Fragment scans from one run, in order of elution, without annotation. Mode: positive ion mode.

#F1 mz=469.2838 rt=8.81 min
MZ=155.0075 | rel=999
MZ=98.9823 | rel=967
MZ=70.0639 | rel=315
MZ=229.0427 | rel=244
MZ=173.0175 | rel=185
MZ=57.0327 | rel=131
MZ=72.0795 | rel=112
MZ=69.0686 | rel=90
MZ=86.0947 | rel=90
MZ=97.0993 | rel=85
MZ=57.0690 | rel=80
MZ=83.0838 | rel=78
MZ=95.0837 | rel=61
MZ=313.2677 | rel=55

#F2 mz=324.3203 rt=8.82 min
MZ=324.3196 | rel=999
MZ=88.1104 | rel=399
MZ=71.0841 | rel=266
MZ=69.0686 | rel=115
MZ=55.0534 | rel=96
MZ=156.1347 | rel=58
MZ=57.0689 | rel=50
MZ=170.1511 | rel=49
MZ=240.2248 | rel=45
MZ=81.0681 | rel=44
MZ=282.6997 | rel=44
MZ=114.0890 | rel=41
MZ=97.9947 | rel=40
MZ=65.9106 | rel=34

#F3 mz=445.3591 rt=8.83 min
MZ=165.0879 | rel=999
MZ=69.0686 | rel=240
MZ=427.3509 | rel=161
MZ=83.0840 | rel=141
MZ=55.0535 | rel=131
MZ=205.1189 | rel=118
MZ=149.0932 | rel=117
MZ=95.0837 | rel=100
MZ=109.0992 | rel=100
MZ=97.0994 | rel=91
MZ=81.0684 | rel=87
MZ=57.0690 | rel=84
MZ=191.1028 | rel=80
MZ=137.0935 | rel=73

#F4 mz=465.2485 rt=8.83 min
MZ=417.2451 | rel=999
MZ=465.2487 | rel=335
MZ=70.0638 | rel=160
MZ=373.1854 | rel=83
MZ=202.1188 | rel=73
MZ=387.1987 | rel=69
MZ=431.2606 | rel=65
MZ=432.2699 | rel=57
MZ=186.0749 | rel=51
MZ=201.1111 | rel=48
MZ=401.2140 | rel=46
MZ=361.1830 | rel=36
MZ=215.1136 | rel=34
MZ=86.0947 | rel=33

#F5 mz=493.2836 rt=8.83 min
MZ=70.0639 | rel=999
MZ=339.2829 | rel=422
MZ=98.9824 | rel=375
MZ=155.0075 | rel=370
MZ=69.0686 | rel=165
MZ=95.0836 | rel=124
MZ=67.0531 | rel=96
MZ=334.3036 | rel=95
MZ=55.0534 | rel=95
MZ=83.0839 | rel=92
MZ=121.0988 | rel=91
MZ=81.0684 | rel=89
MZ=57.0326 | rel=81
MZ=362.2986 | rel=65

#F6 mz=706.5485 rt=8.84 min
MZ=357.2716 | rel=999
MZ=81.0683 | rel=931
MZ=95.0837 | rel=821
MZ=279.2266 | rel=765
MZ=297.2367 | rel=605
MZ=67.0530 | rel=515
MZ=109.0992 | rel=501
MZ=107.0836 | rel=330
MZ=93.0682 | rel=316
MZ=121.0989 | rel=297
MZ=135.1143 | rel=297
MZ=147.1142 | rel=271
MZ=119.0834 | rel=248
MZ=133.0987 | rel=241

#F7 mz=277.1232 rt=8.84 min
MZ=157.0466 | rel=999
MZ=133.0471 | rel=255
MZ=129.0157 | rel=120
MZ=203.0874 | rel=93
MZ=115.0369 | rel=84
MZ=105.0164 | rel=83
MZ=68.9958 | rel=76
MZ=111.0057 | rel=49
MZ=139.0001 | rel=47
MZ=157.0110 | rel=37
MZ=81.0685 | rel=24

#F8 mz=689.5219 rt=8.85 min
MZ=357.2717 | rel=999
MZ=81.0683 | rel=917
MZ=279.2265 | rel=854
MZ=95.0837 | rel=771
MZ=67.0531 | rel=529
MZ=109.0992 | rel=514
MZ=297.2370 | rel=456
MZ=93.0681 | rel=340
MZ=107.0834 | rel=332
MZ=121.0987 | rel=329
MZ=135.1143 | rel=320
MZ=147.1139 | rel=298
MZ=133.0987 | rel=233
MZ=119.0832 | rel=230

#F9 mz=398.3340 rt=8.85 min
MZ=88.1105 | rel=999
MZ=398.3350 | rel=426
MZ=71.0843 | rel=378
MZ=91.0525 | rel=375
MZ=93.0681 | rel=280
MZ=131.0832 | rel=272
MZ=67.0530 | rel=270
MZ=79.0527 | rel=269
MZ=105.0677 | rel=224
MZ=81.0684 | rel=200
MZ=69.0687 | rel=168
MZ=95.0838 | rel=164
MZ=117.0677 | rel=162
MZ=119.0836 | rel=158

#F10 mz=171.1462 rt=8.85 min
MZ=72.0431 | rel=999
MZ=89.0692 | rel=946
MZ=171.1458 | rel=850
MZ=100.1102 | rel=442
MZ=55.0535 | rel=234
MZ=83.0839 | rel=177
MZ=72.0795 | rel=86
MZ=130.1568 | rel=63
MZ=128.1410 | rel=51
MZ=136.0309 | rel=35

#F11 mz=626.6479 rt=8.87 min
MZ=626.6472 | rel=999
MZ=58.0643 | rel=458
MZ=91.0525 | rel=385
MZ=296.3253 | rel=315
MZ=534.5871 | rel=296
MZ=283.2576 | rel=51
MZ=145.0829 | rel=46
MZ=86.0946 | rel=40
MZ=81.0683 | rel=40
MZ=339.2846 | rel=37
MZ=67.0531 | rel=34
MZ=55.0534 | rel=32
MZ=57.0690 | rel=31
MZ=70.0639 | rel=30

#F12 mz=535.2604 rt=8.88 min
MZ=535.2603 | rel=999
MZ=435.2462 | rel=131
MZ=405.1996 | rel=108
MZ=447.2057 | rel=102
MZ=419.2185 | rel=96
MZ=507.2675 | rel=90
MZ=433.1931 | rel=39
MZ=434.2375 | rel=38
MZ=506.2214 | rel=26
MZ=463.2748 | rel=26
MZ=433.2365 | rel=25
MZ=420.2220 | rel=23
MZ=461.2240 | rel=23
MZ=404.1924 | rel=19

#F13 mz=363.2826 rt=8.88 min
MZ=363.2825 | rel=999
MZ=179.1397 | rel=533
MZ=123.0781 | rel=493
MZ=109.0628 | rel=128
MZ=95.0838 | rel=108
MZ=81.0683 | rel=89
MZ=55.0535 | rel=75
MZ=93.0682 | rel=70
MZ=69.0686 | rel=62
MZ=107.0837 | rel=59
MZ=331.2575 | rel=58
MZ=119.0831 | rel=51
MZ=307.2204 | rel=50
MZ=133.0988 | rel=49

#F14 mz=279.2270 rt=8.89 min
MZ=219.0529 | rel=999
MZ=201.0427 | rel=492
MZ=173.0484 | rel=128
MZ=81.0685 | rel=51
MZ=67.0532 | rel=49
MZ=95.0838 | rel=43
MZ=279.2260 | rel=39
MZ=171.0330 | rel=37
MZ=95.0474 | rel=31
MZ=183.0323 | rel=22
MZ=149.0208 | rel=21

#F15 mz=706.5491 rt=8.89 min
MZ=81.0683 | rel=999
MZ=357.2712 | rel=998
MZ=95.0837 | rel=858
MZ=297.2367 | rel=637
MZ=279.2264 | rel=599
MZ=67.0530 | rel=579
MZ=109.0992 | rel=554
MZ=135.1143 | rel=357
MZ=107.0835 | rel=350
MZ=93.0682 | rel=319
MZ=119.0832 | rel=287
MZ=121.0989 | rel=277
MZ=147.1142 | rel=253
MZ=133.0987 | rel=244

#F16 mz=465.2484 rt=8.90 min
MZ=417.2454 | rel=999
MZ=465.2478 | rel=805
MZ=431.2610 | rel=276
MZ=70.0639 | rel=160
MZ=263.1161 | rel=129
MZ=401.2142 | rel=125
MZ=416.2362 | rel=106
MZ=202.1189 | rel=92
MZ=229.1288 | rel=87
MZ=186.0747 | rel=72
MZ=189.0988 | rel=72
MZ=432.2687 | rel=70
MZ=86.0947 | rel=69
MZ=373.1829 | rel=64

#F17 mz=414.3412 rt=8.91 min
MZ=151.0726 | rel=999
MZ=414.3408 | rel=996
MZ=150.0647 | rel=249
MZ=191.1035 | rel=162
MZ=123.0781 | rel=89
MZ=95.0836 | rel=84
MZ=122.0704 | rel=79
MZ=69.0686 | rel=60
MZ=135.0783 | rel=55
MZ=67.0531 | rel=47
MZ=152.0777 | rel=37
MZ=205.1187 | rel=37
MZ=372.8592 | rel=35
MZ=57.0694 | rel=34

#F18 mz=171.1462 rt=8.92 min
MZ=72.0430 | rel=999
MZ=89.0693 | rel=789
MZ=171.1460 | rel=737
MZ=100.1102 | rel=489
MZ=83.0840 | rel=250
MZ=55.0534 | rel=219
MZ=130.1565 | rel=89
MZ=101.0443 | rel=33
MZ=165.9164 | rel=31

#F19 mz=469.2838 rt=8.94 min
MZ=98.9823 | rel=999
MZ=155.0075 | rel=915
MZ=229.0425 | rel=220
MZ=57.0326 | rel=147
MZ=173.0177 | rel=129
MZ=70.0639 | rel=99
MZ=69.0686 | rel=88
MZ=57.0690 | rel=84
MZ=86.0948 | rel=68
MZ=97.0994 | rel=67
MZ=55.0534 | rel=65
MZ=83.0840 | rel=50
MZ=81.0684 | rel=46
MZ=71.0842 | rel=45

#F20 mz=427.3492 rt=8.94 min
MZ=165.0878 | rel=999
MZ=69.0686 | rel=370
MZ=427.3487 | rel=209
MZ=83.0839 | rel=157
MZ=81.0684 | rel=132
MZ=55.0535 | rel=124
MZ=205.1187 | rel=115
MZ=149.0934 | rel=109
MZ=97.0995 | rel=92
MZ=57.0690 | rel=92
MZ=109.0993 | rel=82
MZ=203.1027 | rel=75
MZ=137.0938 | rel=75
MZ=191.1028 | rel=73

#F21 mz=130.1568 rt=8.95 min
MZ=130.1566 | rel=999
MZ=88.1104 | rel=586
MZ=74.0950 | rel=105
MZ=57.0691 | rel=79
MZ=86.0947 | rel=19

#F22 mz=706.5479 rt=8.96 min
MZ=279.2266 | rel=999
MZ=357.2718 | rel=873
MZ=81.0683 | rel=815
MZ=95.0837 | rel=664
MZ=297.2366 | rel=606
MZ=67.0531 | rel=542
MZ=109.0993 | rel=421
MZ=121.0989 | rel=334
MZ=107.0834 | rel=276
MZ=93.0679 | rel=260
MZ=69.0687 | rel=249
MZ=133.0988 | rel=222
MZ=135.1140 | rel=215
MZ=161.1294 | rel=206

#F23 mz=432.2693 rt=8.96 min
MZ=151.0725 | rel=999
MZ=417.2452 | rel=875
MZ=414.3407 | rel=664
MZ=150.0647 | rel=231
MZ=191.1031 | rel=222
MZ=202.1188 | rel=104
MZ=105.0680 | rel=87
MZ=122.0702 | rel=82
MZ=387.1990 | rel=80
MZ=123.0781 | rel=76
MZ=201.1105 | rel=73
MZ=152.0804 | rel=70
MZ=373.1830 | rel=61
MZ=95.0837 | rel=58

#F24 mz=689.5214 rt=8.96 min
MZ=279.2265 | rel=999
MZ=81.0683 | rel=810
MZ=95.0837 | rel=773
MZ=357.2718 | rel=689
MZ=313.2672 | rel=607
MZ=67.0530 | rel=551
MZ=109.0990 | rel=416
MZ=57.0690 | rel=335
MZ=71.0842 | rel=301
MZ=107.0835 | rel=293
MZ=297.2373 | rel=283
MZ=147.1140 | rel=280
MZ=83.0840 | rel=270
MZ=85.0996 | rel=262

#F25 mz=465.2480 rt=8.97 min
MZ=417.2456 | rel=999
MZ=465.2486 | rel=975
MZ=431.2613 | rel=243
MZ=416.2391 | rel=136
MZ=202.1186 | rel=125
MZ=70.0638 | rel=121
MZ=86.0948 | rel=111
MZ=263.1155 | rel=107
MZ=229.1285 | rel=104
MZ=401.2115 | rel=89
MZ=373.1829 | rel=84
MZ=375.1972 | rel=80
MZ=186.0755 | rel=75
MZ=432.2679 | rel=73

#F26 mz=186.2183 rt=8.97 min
MZ=186.2182 | rel=999
MZ=130.1566 | rel=207
MZ=57.0690 | rel=104
MZ=121.9638 | rel=63
MZ=74.0950 | rel=57
MZ=128.1408 | rel=22
MZ=119.9731 | rel=17
MZ=103.9542 | rel=14
MZ=67.0634 | rel=13

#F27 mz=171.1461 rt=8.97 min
MZ=72.0430 | rel=999
MZ=89.0692 | rel=944
MZ=171.1460 | rel=924
MZ=100.1102 | rel=660
MZ=83.0839 | rel=391
MZ=55.0535 | rel=225
MZ=130.1568 | rel=91
MZ=72.0794 | rel=50
MZ=128.1410 | rel=41
MZ=102.0811 | rel=41

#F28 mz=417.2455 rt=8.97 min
MZ=417.2455 | rel=999
MZ=202.1193 | rel=204
MZ=201.1111 | rel=146
MZ=387.2003 | rel=120
MZ=186.0754 | rel=93
MZ=373.1846 | rel=90
MZ=216.0974 | rel=88
MZ=173.0797 | rel=51
MZ=174.0880 | rel=42
MZ=67.0533 | rel=36
MZ=200.1178 | rel=35
MZ=401.2150 | rel=33
MZ=172.0719 | rel=33
MZ=232.8695 | rel=32

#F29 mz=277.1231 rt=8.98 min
MZ=157.0466 | rel=999
MZ=133.0471 | rel=214
MZ=129.0159 | rel=111
MZ=68.9958 | rel=101
MZ=115.0366 | rel=89
MZ=105.0163 | rel=86
MZ=139.0001 | rel=59
MZ=203.0875 | rel=49
MZ=111.0054 | rel=48
MZ=230.2563 | rel=21
MZ=213.0722 | rel=20

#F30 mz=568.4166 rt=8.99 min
MZ=119.0834 | rel=999
MZ=145.0985 | rel=935
MZ=105.0678 | rel=705
MZ=93.0681 | rel=633
MZ=157.0982 | rel=615
MZ=133.0988 | rel=599
MZ=131.0831 | rel=582
MZ=476.3575 | rel=571
MZ=107.0836 | rel=513
MZ=95.0837 | rel=471
MZ=143.0828 | rel=466
MZ=81.0683 | rel=422
MZ=159.1140 | rel=407
MZ=91.0527 | rel=400

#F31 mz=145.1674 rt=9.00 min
MZ=121.9640 | rel=999
MZ=100.1102 | rel=568
MZ=62.9281 | rel=421
MZ=103.9536 | rel=49
MZ=72.0794 | rel=44
MZ=55.0536 | rel=40

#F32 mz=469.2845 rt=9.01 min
MZ=98.9824 | rel=999
MZ=155.0076 | rel=960
MZ=229.0435 | rel=149
MZ=173.0178 | rel=145
MZ=57.0326 | rel=145
MZ=83.0841 | rel=104
MZ=69.0687 | rel=84
MZ=86.0948 | rel=73
MZ=57.0690 | rel=68
MZ=97.0994 | rel=62
MZ=55.0536 | rel=58
MZ=71.0842 | rel=55
MZ=85.0997 | rel=49
MZ=70.0639 | rel=46

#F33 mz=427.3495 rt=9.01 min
MZ=165.0880 | rel=999
MZ=69.0687 | rel=384
MZ=83.0840 | rel=136
MZ=95.0837 | rel=135
MZ=205.1184 | rel=135
MZ=109.0993 | rel=130
MZ=57.0690 | rel=117
MZ=81.0684 | rel=115
MZ=137.0936 | rel=97
MZ=55.0534 | rel=94
MZ=97.0995 | rel=84
MZ=191.1033 | rel=84
MZ=427.3474 | rel=82
MZ=149.0939 | rel=78

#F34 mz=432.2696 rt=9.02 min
MZ=417.2456 | rel=999
MZ=151.0726 | rel=596
MZ=414.3412 | rel=388
MZ=150.0650 | rel=171
MZ=105.0681 | rel=147
MZ=202.1191 | rel=127
MZ=191.1033 | rel=125
MZ=201.1107 | rel=110
MZ=387.1995 | rel=75
MZ=186.0755 | rel=54
MZ=216.0978 | rel=54
MZ=123.0780 | rel=52
MZ=373.1846 | rel=45
MZ=152.0803 | rel=44

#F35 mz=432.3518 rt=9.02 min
MZ=417.2456 | rel=999
MZ=151.0726 | rel=506
MZ=414.3414 | rel=351
MZ=432.3519 | rel=180
MZ=150.0649 | rel=138
MZ=105.0681 | rel=129
MZ=202.1190 | rel=116
MZ=191.1035 | rel=98
MZ=201.1105 | rel=88
MZ=387.2016 | rel=56
MZ=373.1848 | rel=50
MZ=173.0804 | rel=43
MZ=186.0755 | rel=42
MZ=123.0782 | rel=40

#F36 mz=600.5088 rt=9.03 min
MZ=285.2366 | rel=999
MZ=235.2009 | rel=693
MZ=95.0838 | rel=548
MZ=253.2111 | rel=517
MZ=97.0992 | rel=472
MZ=81.0683 | rel=469
MZ=69.0686 | rel=461
MZ=83.0839 | rel=424
MZ=217.1909 | rel=386
MZ=109.0990 | rel=291
MZ=55.0534 | rel=271
MZ=67.0530 | rel=268
MZ=135.1142 | rel=251
MZ=121.0990 | rel=208

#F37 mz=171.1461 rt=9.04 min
MZ=72.0431 | rel=999
MZ=89.0692 | rel=811
MZ=171.1458 | rel=803
MZ=100.1102 | rel=556
MZ=83.0838 | rel=221
MZ=55.0535 | rel=208
MZ=130.1568 | rel=152
MZ=72.0795 | rel=48
MZ=128.1411 | rel=47
MZ=52.9579 | rel=30

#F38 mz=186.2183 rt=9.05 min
MZ=186.2182 | rel=999
MZ=130.1568 | rel=182
MZ=57.0690 | rel=106
MZ=121.9638 | rel=47
MZ=74.0948 | rel=43
MZ=62.9280 | rel=28
MZ=121.1461 | rel=15
MZ=102.0211 | rel=15
MZ=83.8767 | rel=14
MZ=119.9730 | rel=13
MZ=53.0016 | rel=13

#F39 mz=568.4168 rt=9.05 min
MZ=119.0835 | rel=999
MZ=145.0986 | rel=907
MZ=105.0680 | rel=799
MZ=133.0987 | rel=559
MZ=157.0981 | rel=526
MZ=107.0837 | rel=517
MZ=338.2540 | rel=493
MZ=568.4188 | rel=474
MZ=131.0831 | rel=461
MZ=81.0683 | rel=425
MZ=93.0682 | rel=419
MZ=476.3525 | rel=404
MZ=143.0830 | rel=393
MZ=159.1139 | rel=380

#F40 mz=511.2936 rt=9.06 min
MZ=339.2824 | rel=999
MZ=69.0686 | rel=260
MZ=98.9823 | rel=237
MZ=83.0839 | rel=162
MZ=95.0837 | rel=156
MZ=145.0833 | rel=141
MZ=55.0534 | rel=138
MZ=155.0077 | rel=130
MZ=81.0682 | rel=129
MZ=67.0530 | rel=91
MZ=57.0327 | rel=78
MZ=475.2747 | rel=72
MZ=109.0992 | rel=69
MZ=97.0994 | rel=64

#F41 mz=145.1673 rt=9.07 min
MZ=121.9639 | rel=999
MZ=100.1102 | rel=608
MZ=62.9280 | rel=390
MZ=72.0794 | rel=45
MZ=103.9535 | rel=34
MZ=55.0535 | rel=33

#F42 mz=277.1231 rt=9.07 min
MZ=157.0467 | rel=999
MZ=133.0471 | rel=272
MZ=129.0160 | rel=144
MZ=115.0371 | rel=112
MZ=138.9999 | rel=88
MZ=68.9959 | rel=86
MZ=105.0162 | rel=86
MZ=203.0876 | rel=63
MZ=111.0062 | rel=27
MZ=69.0489 | rel=22
MZ=95.9767 | rel=21

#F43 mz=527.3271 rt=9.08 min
MZ=133.0987 | rel=999
MZ=105.0679 | rel=521
MZ=91.0526 | rel=377
MZ=147.0780 | rel=68
MZ=161.8787 | rel=32
MZ=98.9823 | rel=30
MZ=125.9276 | rel=28
MZ=224.1784 | rel=27
MZ=52.8962 | rel=26

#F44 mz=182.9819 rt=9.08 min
MZ=113.9615 | rel=999
MZ=131.9717 | rel=332
MZ=56.9414 | rel=267
MZ=72.9357 | rel=195
MZ=159.9660 | rel=182
MZ=141.9561 | rel=144
MZ=97.9670 | rel=110
MZ=118.9650 | rel=105
MZ=90.9459 | rel=56
MZ=100.1100 | rel=32
MZ=71.0478 | rel=26
MZ=60.9189 | rel=24
MZ=55.0535 | rel=22

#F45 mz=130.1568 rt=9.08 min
MZ=130.1566 | rel=999
MZ=88.1104 | rel=601
MZ=74.0950 | rel=103
MZ=57.0690 | rel=88
MZ=86.0948 | rel=26

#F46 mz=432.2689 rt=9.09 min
MZ=417.2455 | rel=999
MZ=151.0725 | rel=219
MZ=105.0681 | rel=186
MZ=414.3397 | rel=128
MZ=202.1197 | rel=97
MZ=201.1109 | rel=81
MZ=150.0645 | rel=53
MZ=191.1031 | rel=51
MZ=373.1853 | rel=50
MZ=387.1987 | rel=49
MZ=186.0755 | rel=46
MZ=121.0623 | rel=44
MZ=119.0829 | rel=41
MZ=216.0981 | rel=39

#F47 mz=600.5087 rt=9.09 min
MZ=285.2371 | rel=999
MZ=69.0686 | rel=741
MZ=95.0838 | rel=677
MZ=81.0684 | rel=617
MZ=235.2015 | rel=563
MZ=253.2106 | rel=543
MZ=67.0531 | rel=523
MZ=83.0839 | rel=514
MZ=217.1911 | rel=442
MZ=55.0534 | rel=432
MZ=97.0993 | rel=389
MZ=135.1142 | rel=297
MZ=93.0681 | rel=293
MZ=121.0987 | rel=265

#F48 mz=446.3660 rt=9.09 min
MZ=428.3563 | rel=999
MZ=165.0879 | rel=941
MZ=164.0802 | rel=313
MZ=136.0859 | rel=109
MZ=137.0933 | rel=81
MZ=431.2612 | rel=77
MZ=205.1182 | rel=69
MZ=121.0626 | rel=64
MZ=69.0686 | rel=58
MZ=166.0913 | rel=57
MZ=109.0993 | rel=34
MZ=83.0839 | rel=31
MZ=55.0533 | rel=27
MZ=149.0928 | rel=26

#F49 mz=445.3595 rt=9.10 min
MZ=165.0878 | rel=999
MZ=69.0686 | rel=270
MZ=427.3463 | rel=205
MZ=83.0839 | rel=163
MZ=205.1185 | rel=155
MZ=149.0934 | rel=138
MZ=55.0535 | rel=112
MZ=81.0684 | rel=103
MZ=57.0690 | rel=91
MZ=177.0877 | rel=89
MZ=137.0939 | rel=79
MZ=95.0838 | rel=74
MZ=109.0993 | rel=72
MZ=163.1091 | rel=72

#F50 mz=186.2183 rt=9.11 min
MZ=186.2181 | rel=999
MZ=130.1567 | rel=178
MZ=57.0689 | rel=102
MZ=121.9637 | rel=57
MZ=74.0949 | rel=49
MZ=144.9787 | rel=20
MZ=62.9279 | rel=17
MZ=53.9412 | rel=14
MZ=77.0907 | rel=13
MZ=65.9156 | rel=11

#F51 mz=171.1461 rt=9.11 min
MZ=89.0693 | rel=999
MZ=72.0431 | rel=956
MZ=171.1460 | rel=923
MZ=100.1101 | rel=913
MZ=83.0840 | rel=363
MZ=55.0535 | rel=281
MZ=130.1566 | rel=147
MZ=151.9331 | rel=46
MZ=81.9822 | rel=44

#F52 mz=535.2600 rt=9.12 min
MZ=535.2601 | rel=999
MZ=435.2454 | rel=143
MZ=405.1997 | rel=105
MZ=447.2038 | rel=82
MZ=507.2661 | rel=80
MZ=419.2176 | rel=79
MZ=434.2371 | rel=37
MZ=420.2236 | rel=32
MZ=433.2361 | rel=31
MZ=461.2224 | rel=30
MZ=506.2263 | rel=26
MZ=195.0004 | rel=24
MZ=463.2790 | rel=19
MZ=176.9881 | rel=18

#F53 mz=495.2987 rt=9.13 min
MZ=98.9823 | rel=999
MZ=155.0076 | rel=933
MZ=173.0178 | rel=241
MZ=229.0425 | rel=230
MZ=341.2980 | rel=124
MZ=57.0327 | rel=115
MZ=95.0837 | rel=105
MZ=81.0683 | rel=100
MZ=67.0530 | rel=97
MZ=109.0989 | rel=72
MZ=69.0687 | rel=60
MZ=57.0689 | rel=58
MZ=97.0992 | rel=54
MZ=83.0839 | rel=49

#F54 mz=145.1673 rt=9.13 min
MZ=121.9639 | rel=999
MZ=100.1102 | rel=535
MZ=62.9280 | rel=393
MZ=72.0795 | rel=46
MZ=103.9536 | rel=46
MZ=55.0535 | rel=35
MZ=122.9676 | rel=21

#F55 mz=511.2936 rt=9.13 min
MZ=339.2826 | rel=999
MZ=98.9822 | rel=324
MZ=69.0686 | rel=261
MZ=55.0534 | rel=207
MZ=95.0835 | rel=206
MZ=155.0076 | rel=174
MZ=83.0839 | rel=159
MZ=145.0833 | rel=147
MZ=81.0684 | rel=124
MZ=57.0690 | rel=116
MZ=67.0531 | rel=100
MZ=97.0996 | rel=85
MZ=109.0990 | rel=83
MZ=475.2780 | rel=82

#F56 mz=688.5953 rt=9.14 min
MZ=313.2672 | rel=999
MZ=57.0690 | rel=379
MZ=95.0838 | rel=271
MZ=71.0843 | rel=213
MZ=85.0997 | rel=174
MZ=67.0530 | rel=166
MZ=109.0992 | rel=165
MZ=81.0682 | rel=156
MZ=83.0839 | rel=147
MZ=69.0687 | rel=130
MZ=57.0326 | rel=116
MZ=239.2326 | rel=107
MZ=97.0995 | rel=87
MZ=331.2779 | rel=67

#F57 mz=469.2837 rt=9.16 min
MZ=98.9824 | rel=999
MZ=155.0076 | rel=761
MZ=57.0326 | rel=159
MZ=173.0178 | rel=152
MZ=229.0427 | rel=150
MZ=69.0685 | rel=147
MZ=373.9818 | rel=72
MZ=97.0993 | rel=68
MZ=287.8592 | rel=67
MZ=83.0839 | rel=65
MZ=55.0535 | rel=65
MZ=285.9934 | rel=63
MZ=418.1366 | rel=62
MZ=175.0523 | rel=61

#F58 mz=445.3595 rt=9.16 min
MZ=165.0880 | rel=999
MZ=69.0687 | rel=359
MZ=55.0534 | rel=164
MZ=163.1086 | rel=140
MZ=83.0841 | rel=131
MZ=109.0988 | rel=105
MZ=149.0931 | rel=101
MZ=427.3510 | rel=100
MZ=57.0689 | rel=83
MZ=177.0881 | rel=67
MZ=191.1033 | rel=66
MZ=399.9963 | rel=64
MZ=137.0943 | rel=64
MZ=81.0681 | rel=63

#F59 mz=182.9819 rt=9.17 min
MZ=113.9616 | rel=999
MZ=131.9718 | rel=309
MZ=56.9414 | rel=243
MZ=72.9357 | rel=163
MZ=97.9671 | rel=150
MZ=159.9662 | rel=123
MZ=141.9561 | rel=117
MZ=90.9460 | rel=99
MZ=118.9652 | rel=90
MZ=83.0838 | rel=39
MZ=141.9804 | rel=37
MZ=60.0477 | rel=29
MZ=72.9902 | rel=27

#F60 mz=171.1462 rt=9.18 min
MZ=72.0430 | rel=999
MZ=171.1461 | rel=946
MZ=100.1102 | rel=769
MZ=89.0692 | rel=763
MZ=55.0535 | rel=222
MZ=83.0840 | rel=208
MZ=130.1570 | rel=109
MZ=72.0792 | rel=55
MZ=91.9509 | rel=46
MZ=51.0479 | rel=35

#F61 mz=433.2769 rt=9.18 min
MZ=433.2767 | rel=999
MZ=188.1043 | rel=295
MZ=231.1452 | rel=237
MZ=151.0724 | rel=209
MZ=216.1344 | rel=204
MZ=375.1980 | rel=200
MZ=377.2155 | rel=131
MZ=203.1142 | rel=120
MZ=414.3445 | rel=100
MZ=418.2494 | rel=96
MZ=188.0891 | rel=85
MZ=105.0682 | rel=83
MZ=333.1521 | rel=65
MZ=391.2974 | rel=62

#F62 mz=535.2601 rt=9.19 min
MZ=535.2593 | rel=999
MZ=447.2071 | rel=121
MZ=435.2457 | rel=104
MZ=405.1988 | rel=98
MZ=419.2170 | rel=92
MZ=507.2697 | rel=74
MZ=434.2382 | rel=43
MZ=506.2175 | rel=39
MZ=461.2238 | rel=33
MZ=433.1871 | rel=31
MZ=463.2722 | rel=23
MZ=194.9994 | rel=23
MZ=406.2104 | rel=19
MZ=420.2206 | rel=19

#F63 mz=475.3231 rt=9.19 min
MZ=258.1803 | rel=999
MZ=242.1492 | rel=144
MZ=228.1335 | rel=139
MZ=243.1551 | rel=101
MZ=215.1257 | rel=92
MZ=214.1186 | rel=66
MZ=216.1343 | rel=50
MZ=202.1185 | rel=44
MZ=230.1493 | rel=40
MZ=326.1147 | rel=29
MZ=188.1038 | rel=28
MZ=359.3895 | rel=25
MZ=444.2829 | rel=24
MZ=134.0180 | rel=22

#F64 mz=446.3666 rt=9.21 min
MZ=165.0879 | rel=999
MZ=428.3562 | rel=649
MZ=164.0799 | rel=350
MZ=446.3675 | rel=205
MZ=136.0853 | rel=140
MZ=137.0938 | rel=119
MZ=205.1184 | rel=104
MZ=121.0627 | rel=80
MZ=95.0838 | rel=40
MZ=69.0686 | rel=39
MZ=364.8089 | rel=33
MZ=166.0913 | rel=31
MZ=431.2632 | rel=31
MZ=177.0882 | rel=30

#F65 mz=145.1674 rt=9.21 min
MZ=121.9638 | rel=999
MZ=100.1102 | rel=564
MZ=62.9280 | rel=410
MZ=72.0794 | rel=42
MZ=103.9535 | rel=37
MZ=55.0535 | rel=33

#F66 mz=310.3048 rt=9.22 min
MZ=310.3044 | rel=999
MZ=72.0793 | rel=239
MZ=72.0430 | rel=45
MZ=207.2258 | rel=35
MZ=78.9422 | rel=29
MZ=84.0796 | rel=27
MZ=76.9887 | rel=26
MZ=53.0065 | rel=24
MZ=50.9540 | rel=23

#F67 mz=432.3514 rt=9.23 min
MZ=151.0724 | rel=999
MZ=414.3399 | rel=751
MZ=417.2452 | rel=724
MZ=105.0679 | rel=561
MZ=150.0649 | rel=245
MZ=191.1031 | rel=163
MZ=432.3498 | rel=120
MZ=121.0627 | rel=112
MZ=119.0830 | rel=87
MZ=202.1199 | rel=73
MZ=428.9917 | rel=71
MZ=245.7919 | rel=70
MZ=373.1874 | rel=63
MZ=407.8062 | rel=62

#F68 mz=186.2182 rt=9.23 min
MZ=186.2182 | rel=999
MZ=130.1567 | rel=223
MZ=57.0691 | rel=108
MZ=121.9639 | rel=80
MZ=74.0949 | rel=39
MZ=128.1411 | rel=23
MZ=144.9796 | rel=20
MZ=100.1098 | rel=19

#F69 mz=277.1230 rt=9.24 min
MZ=157.0465 | rel=999
MZ=133.0468 | rel=275
MZ=129.0159 | rel=124
MZ=68.9958 | rel=91
MZ=115.0367 | rel=78
MZ=203.0876 | rel=72
MZ=105.0162 | rel=64
MZ=138.9996 | rel=62
MZ=111.0053 | rel=56
MZ=114.1156 | rel=38
MZ=238.8520 | rel=34

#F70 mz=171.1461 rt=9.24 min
MZ=100.1101 | rel=999
MZ=72.0430 | rel=947
MZ=171.1459 | rel=894
MZ=89.0692 | rel=859
MZ=83.0840 | rel=270
MZ=55.0534 | rel=219
MZ=130.1564 | rel=121
MZ=128.1408 | rel=83
MZ=72.0795 | rel=78
MZ=139.1244 | rel=51

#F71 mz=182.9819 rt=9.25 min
MZ=113.9616 | rel=999
MZ=131.9717 | rel=356
MZ=56.9414 | rel=278
MZ=72.9356 | rel=210
MZ=97.9668 | rel=171
MZ=159.9662 | rel=155
MZ=118.9653 | rel=110
MZ=141.9559 | rel=101
MZ=74.9513 | rel=51
MZ=90.9455 | rel=36
MZ=55.0533 | rel=34
MZ=71.0483 | rel=30
MZ=93.0764 | rel=30
MZ=116.1413 | rel=30

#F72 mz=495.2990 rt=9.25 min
MZ=98.9823 | rel=999
MZ=155.0074 | rel=882
MZ=70.0639 | rel=496
MZ=173.0176 | rel=164
MZ=229.0430 | rel=145
MZ=81.0682 | rel=131
MZ=95.0836 | rel=119
MZ=57.0326 | rel=110
MZ=341.2981 | rel=109
MZ=67.0530 | rel=99
MZ=97.0997 | rel=93
MZ=69.0686 | rel=88
MZ=57.0690 | rel=51
MZ=331.7481 | rel=46

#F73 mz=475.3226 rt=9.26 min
MZ=258.1801 | rel=999
MZ=242.1490 | rel=169
MZ=215.1256 | rel=108
MZ=228.1338 | rel=90
MZ=243.1540 | rel=76
MZ=214.1196 | rel=71
MZ=216.1340 | rel=49
MZ=188.1021 | rel=43
MZ=202.1191 | rel=39
MZ=101.0075 | rel=37
MZ=308.3263 | rel=35
MZ=233.1650 | rel=32

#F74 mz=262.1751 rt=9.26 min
MZ=262.1752 | rel=999
MZ=58.0643 | rel=434
MZ=57.0690 | rel=162
MZ=89.9629 | rel=57

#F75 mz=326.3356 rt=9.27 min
MZ=326.3349 | rel=999
MZ=256.2589 | rel=152
MZ=57.0690 | rel=62
MZ=292.2638 | rel=60
MZ=313.3105 | rel=58
MZ=121.9655 | rel=54

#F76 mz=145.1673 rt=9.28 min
MZ=121.9639 | rel=999
MZ=100.1102 | rel=509
MZ=62.9280 | rel=378
MZ=103.9535 | rel=42
MZ=72.0795 | rel=40
MZ=55.0534 | rel=36

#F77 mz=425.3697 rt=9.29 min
MZ=81.0684 | rel=999
MZ=95.0838 | rel=431
MZ=109.0993 | rel=352
MZ=69.0687 | rel=320
MZ=121.0992 | rel=280
MZ=167.0675 | rel=266
MZ=93.0680 | rel=220
MZ=107.0837 | rel=210
MZ=425.3701 | rel=199
MZ=135.1142 | rel=194
MZ=123.1145 | rel=179
MZ=67.0532 | rel=170
MZ=119.0836 | rel=163
MZ=137.1299 | rel=153

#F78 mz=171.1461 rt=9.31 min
MZ=100.1102 | rel=999
MZ=72.0430 | rel=875
MZ=89.0693 | rel=855
MZ=171.1460 | rel=774
MZ=83.0839 | rel=320
MZ=55.0535 | rel=265
MZ=130.1568 | rel=114
MZ=72.0794 | rel=103
MZ=128.1406 | rel=83
MZ=91.9932 | rel=48
MZ=96.9527 | rel=41

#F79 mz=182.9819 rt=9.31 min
MZ=113.9615 | rel=999
MZ=131.9719 | rel=322
MZ=56.9414 | rel=244
MZ=159.9666 | rel=159
MZ=97.9669 | rel=131
MZ=141.9559 | rel=122
MZ=72.9357 | rel=113
MZ=118.9651 | rel=64
MZ=90.9461 | rel=50
MZ=173.1081 | rel=42
MZ=83.0837 | rel=34
MZ=117.8683 | rel=33
MZ=67.0379 | rel=32
MZ=64.8978 | rel=26

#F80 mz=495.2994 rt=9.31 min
MZ=98.9823 | rel=999
MZ=155.0074 | rel=866
MZ=70.0639 | rel=338
MZ=173.0177 | rel=189
MZ=81.0684 | rel=133
MZ=229.0432 | rel=122
MZ=67.0530 | rel=109
MZ=57.0326 | rel=106
MZ=55.0535 | rel=90
MZ=341.2987 | rel=85
MZ=57.0690 | rel=72
MZ=95.0836 | rel=72
MZ=109.0990 | rel=71
MZ=69.0686 | rel=67

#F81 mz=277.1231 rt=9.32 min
MZ=157.0466 | rel=999
MZ=133.0470 | rel=199
MZ=105.0162 | rel=101
MZ=129.0154 | rel=77
MZ=139.0002 | rel=61
MZ=115.0373 | rel=61
MZ=68.9957 | rel=51
MZ=121.1203 | rel=40
MZ=94.0321 | rel=36
MZ=256.9661 | rel=36

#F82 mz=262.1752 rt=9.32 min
MZ=262.1750 | rel=999
MZ=58.0643 | rel=444
MZ=57.0690 | rel=156
MZ=196.1834 | rel=57
MZ=245.1499 | rel=57
MZ=243.9145 | rel=55
MZ=61.8889 | rel=54
MZ=117.9028 | rel=53
MZ=117.8930 | rel=52

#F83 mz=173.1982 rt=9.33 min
MZ=100.1102 | rel=999
MZ=128.1410 | rel=621
MZ=90.9014 | rel=133
MZ=72.0795 | rel=120
MZ=149.9374 | rel=105
MZ=173.1981 | rel=73
MZ=131.9274 | rel=60
MZ=55.0535 | rel=25
MZ=60.9584 | rel=25

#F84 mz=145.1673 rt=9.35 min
MZ=121.9639 | rel=999
MZ=100.1102 | rel=537
MZ=62.9280 | rel=411
MZ=72.0795 | rel=46
MZ=103.9536 | rel=44
MZ=55.0535 | rel=33

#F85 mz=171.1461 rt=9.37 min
MZ=100.1101 | rel=999
MZ=72.0430 | rel=718
MZ=171.1462 | rel=619
MZ=89.0693 | rel=511
MZ=83.0839 | rel=215
MZ=55.0534 | rel=175
MZ=72.0794 | rel=100
MZ=130.1566 | rel=87
MZ=128.1410 | rel=60
MZ=160.0781 | rel=42
MZ=64.0916 | rel=33

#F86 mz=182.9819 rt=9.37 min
MZ=113.9615 | rel=999
MZ=131.9718 | rel=396
MZ=56.9414 | rel=315
MZ=72.9357 | rel=202
MZ=159.9658 | rel=182
MZ=97.9669 | rel=144
MZ=141.9561 | rel=119
MZ=118.9654 | rel=83
MZ=90.9459 | rel=71
MZ=175.1645 | rel=49
MZ=92.9409 | rel=43
MZ=56.9897 | rel=37

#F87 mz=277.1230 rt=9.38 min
MZ=157.0466 | rel=999
MZ=133.0470 | rel=261
MZ=129.0155 | rel=159
MZ=111.0054 | rel=100
MZ=203.0878 | rel=90
MZ=68.9959 | rel=89
MZ=115.0372 | rel=89
MZ=105.0164 | rel=85
MZ=83.9051 | rel=47
MZ=220.8481 | rel=45

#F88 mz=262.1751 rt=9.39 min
MZ=262.1752 | rel=999
MZ=58.0643 | rel=420
MZ=57.0690 | rel=173
MZ=99.8669 | rel=62
MZ=54.0602 | rel=59
MZ=244.9283 | rel=57
MZ=67.9251 | rel=57
MZ=79.1114 | rel=52
MZ=56.8990 | rel=44

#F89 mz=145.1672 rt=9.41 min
MZ=121.9638 | rel=999
MZ=100.1102 | rel=473
MZ=62.9280 | rel=436
MZ=103.9534 | rel=53
MZ=72.0794 | rel=38
MZ=55.0534 | rel=34

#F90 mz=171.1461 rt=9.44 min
MZ=100.1102 | rel=999
MZ=72.0430 | rel=771
MZ=171.1459 | rel=752
MZ=89.0693 | rel=669
MZ=83.0841 | rel=168
MZ=55.0535 | rel=152
MZ=130.1568 | rel=144
MZ=128.1413 | rel=95
MZ=72.0792 | rel=64
MZ=60.0565 | rel=46

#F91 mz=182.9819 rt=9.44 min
MZ=113.9616 | rel=999
MZ=131.9719 | rel=354
MZ=56.9414 | rel=291
MZ=72.9357 | rel=195
MZ=159.9662 | rel=176
MZ=97.9669 | rel=133
MZ=141.9559 | rel=119
MZ=90.9460 | rel=78
MZ=118.9655 | rel=55
MZ=118.9403 | rel=48
MZ=95.8930 | rel=41
MZ=74.9511 | rel=39
MZ=85.0953 | rel=37
MZ=62.0047 | rel=37

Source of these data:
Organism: Mus musculus
MS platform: Q Exactive
Strain: C57BL/6J
Material: feces
Method: Q Exactive
Dataset: Hyperglycemic Gut Antibiotic Resilience
Accession: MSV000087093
